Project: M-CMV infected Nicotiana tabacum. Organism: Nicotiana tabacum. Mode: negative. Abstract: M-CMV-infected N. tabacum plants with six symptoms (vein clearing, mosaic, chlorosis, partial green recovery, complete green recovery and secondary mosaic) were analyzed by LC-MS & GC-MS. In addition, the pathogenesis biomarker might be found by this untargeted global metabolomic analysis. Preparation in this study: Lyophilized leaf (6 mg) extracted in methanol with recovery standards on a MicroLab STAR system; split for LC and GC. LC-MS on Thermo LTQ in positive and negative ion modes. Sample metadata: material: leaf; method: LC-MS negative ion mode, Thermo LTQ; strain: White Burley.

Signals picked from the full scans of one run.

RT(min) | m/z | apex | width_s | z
4.97 | 330.6 | 2.4e3 | 4 | -
4.97 | 413.4 | 2.1e3 | 4 | -
4.97 | 280.6 | 1.7e3 | 3 | -
4.97 | 414.4 | 1.6e3 | 9 | -
4.97 | 826.6 | 1.5e3 | 2 | -
4.97 | 358.3 | 9.9e2 | 3 | -
4.98 | 591.3 | 6.2e3 | 2 | 1
4.98 | 523.3 | 4.3e3 | 3 | 1
4.98 | 319.4 | 2.9e3 | 3 | -
4.98 | 352.3 | 2.8e3 | 3 | -
4.98 | 985.1 | 2.1e3 | 2 | -
4.98 | 400.9 | 1.9e3 | 2 | -
4.98 | 607.3 | 3.2e3 | 3 | 1
4.98 | 465.4 | 2.5e3 | 11 | -
4.98 | 336.5 | 1.6e3 | 6 | -
4.98 | 563.4 | 1.3e3 | 5 | -
4.98 | 204.4 | 1.2e3 | 3 | -
4.98 | 423.2 | 1.1e3 | 4 | -
4.99 | 379.4 | 6.1e3 | 3 | -
4.99 | 369.3 | 5.7e3 | 2 | -
4.99 | 372.4 | 2.2e3 | 13 | -
4.99 | 613.4 | 1.8e3 | 3 | -
4.99 | 382.6 | 1.6e3 | 5 | -
4.99 | 630.4 | 1.5e3 | 5 | -
4.99 | 236.3 | 1.4e3 | 5 | -
4.99 | 810.5 | 1.3e3 | 7 | -
4.99 | 924.4 | 1.2e3 | 4 | -
4.99 | 655.2 | 1.0e3 | 4 | -
5.00 | 254.4 | 3.3e3 | 6 | -
5.00 | 623.1 | 2.5e3 | 2 | -
5.00 | 422.3 | 1.5e3 | 7 | -
5.00 | 762.6 | 1.2e3 | 7 | -
5.00 | 471.3 | 1.2e3 | 8 | -
5.00 | 195.1 | 1.1e3 | 15 | -
5.00 | 697.3 | 3.4e3 | 3 | -
5.00 | 904.5 | 3.1e3 | 2 | 1
5.00 | 568.4 | 1.8e3 | 7 | -
5.00 | 646.6 | 1.5e3 | 5 | -
5.00 | 643.4 | 1.4e3 | 7 | -
5.00 | 573.3 | 1.2e3 | 7 | -
